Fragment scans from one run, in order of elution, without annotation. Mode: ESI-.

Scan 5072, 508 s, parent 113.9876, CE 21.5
54.948 ... 3
59.049 ... 3
68.994 ... 100
69.998 ... 97
93.019 ... 3
97.930 ... 63
113.988 ... 20

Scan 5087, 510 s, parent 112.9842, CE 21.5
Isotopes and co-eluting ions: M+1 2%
68.994 ... 100
112.984 ... 9

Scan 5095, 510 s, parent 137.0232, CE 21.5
70.053 ... 100
93.033 ... 92
108.020 ... 19
133.965 ... 10
137.023 ... 68

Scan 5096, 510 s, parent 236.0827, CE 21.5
56.964 ... 9
87.924 ... 14
91.930 ... 29
103.919 ... 39
125.075 ... 10
145.929 ... 21
146.937 ... 11
174.009 ... 26
176.024 ... 71
178.040 ... 100
190.928 ... 16
219.207 ... 15
236.083 ... 25

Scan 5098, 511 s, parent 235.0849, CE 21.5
90.911 ... 25
90.932 ... 47
102.932 ... 28
103.918 ... 26
128.984 ... 31
145.016 ... 100
146.959 ... 56
173.011 ... 29
178.040 ... 21
199.850 ... 38

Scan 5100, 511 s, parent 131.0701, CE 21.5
71.071 ... 4
71.076 ... 11
71.080 ... 6
71.083 ... 4
85.064 ... 6
87.044 ... 17
98.938 ... 8
99.924 ... 30
113.925 ... 100
114.844 ... 3
131.070 ... 8

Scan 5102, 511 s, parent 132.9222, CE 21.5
100.932 ... 8
115.919 ... 100
116.920 ... 5
132.922 ... 21

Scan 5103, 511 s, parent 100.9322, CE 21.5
99.924 ... 25
100.899 ... 1
100.925 ... 23
100.932 ... 100

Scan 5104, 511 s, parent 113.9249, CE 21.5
57.033 ... 1
59.049 ... 1
61.895 ... 1
66.010 ... 1
68.994 ... 20
69.998 ... 18
91.099 ... 1
97.930 ... 13
108.030 ... 1
113.925 ... 100

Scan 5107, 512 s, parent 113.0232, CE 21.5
68.994 ... 100

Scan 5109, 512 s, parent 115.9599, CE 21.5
99.924 ... 100
115.959 ... 5

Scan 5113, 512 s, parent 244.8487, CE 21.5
70.898 ... 13
70.903 ... 6
99.924 ... 15
116.860 ... 3
180.989 ... 8
200.858 ... 100
217.746 ... 3

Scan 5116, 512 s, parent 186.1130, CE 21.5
53.072 ... 4
71.072 ... 8
71.078 ... 13
71.081 ... 8
125.096 ... 55
127.888 ... 5
142.897 ... 11
158.892 ... 13
186.113 ... 100

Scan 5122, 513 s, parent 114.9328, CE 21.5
68.994 ... 8
97.930 ... 12
99.924 ... 80
114.933 ... 100

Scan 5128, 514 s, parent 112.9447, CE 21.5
68.994 ... 100

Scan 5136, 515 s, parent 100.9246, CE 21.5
70.077 ... 9
100.925 ... 100

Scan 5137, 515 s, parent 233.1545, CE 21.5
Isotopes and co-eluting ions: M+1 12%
50.975 ... 1
75.037 ... 1
79.907 ... 1
113.884 ... 1
233.154 ... 100

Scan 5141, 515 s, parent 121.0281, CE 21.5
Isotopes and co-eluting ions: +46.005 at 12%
100.925 ... 6
121.028 ... 100

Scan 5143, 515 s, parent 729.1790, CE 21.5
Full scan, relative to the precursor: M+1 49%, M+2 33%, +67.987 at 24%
91.021 ... 27
117.093 ... 3
149.009 ... 5
165.040 ... 100
223.028 ... 10
239.060 ... 17
342.374 ... 4
355.692 ... 4
547.161 ... 4

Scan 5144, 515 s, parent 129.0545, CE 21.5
70.932 ... 36
70.936 ... 60
83.908 ... 16
84.938 ... 24
84.983 ... 23
85.028 ... 35
99.924 ... 100
129.054 ... 36

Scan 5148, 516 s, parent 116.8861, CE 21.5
71.075 ... 5
99.924 ... 100
100.924 ... 13
116.887 ... 5

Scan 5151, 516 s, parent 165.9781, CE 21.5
144.955 ... 1
165.978 ... 100

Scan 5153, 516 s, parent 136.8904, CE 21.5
93.033 ... 11
136.891 ... 100

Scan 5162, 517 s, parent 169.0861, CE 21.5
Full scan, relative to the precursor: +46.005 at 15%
121.854 ... 6
125.059 ... 11
125.096 ... 100
169.087 ... 41

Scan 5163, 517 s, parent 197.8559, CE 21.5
61.987 ... 2
71.020 ... 5
71.024 ... 7
73.030 ... 2
75.902 ... 2
97.930 ... 3
112.984 ... 3
181.976 ... 2
197.856 ... 100

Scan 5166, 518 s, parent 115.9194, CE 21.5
99.924 ... 12
115.919 ... 100

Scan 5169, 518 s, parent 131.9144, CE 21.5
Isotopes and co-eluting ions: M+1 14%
99.924 ... 6
100.932 ... 5
115.919 ... 100

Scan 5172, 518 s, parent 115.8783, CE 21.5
99.924 ... 100

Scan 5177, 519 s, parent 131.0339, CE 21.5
85.064 ... 7
87.044 ... 16
98.938 ... 6
99.924 ... 30
113.925 ... 100
131.034 ... 10

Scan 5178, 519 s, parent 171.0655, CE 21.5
89.100 ... 11
127.075 ... 100
127.111 ... 26
171.065 ... 65

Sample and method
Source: Solanum lycopersicum
MS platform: Thermo Q Exactive Plus Orbitrap
Strain: Moneymaker
Treatment: hypoxia (48 h waterlogging)
Material: roots
Method: C30 reversed phase, negative mode
Extract: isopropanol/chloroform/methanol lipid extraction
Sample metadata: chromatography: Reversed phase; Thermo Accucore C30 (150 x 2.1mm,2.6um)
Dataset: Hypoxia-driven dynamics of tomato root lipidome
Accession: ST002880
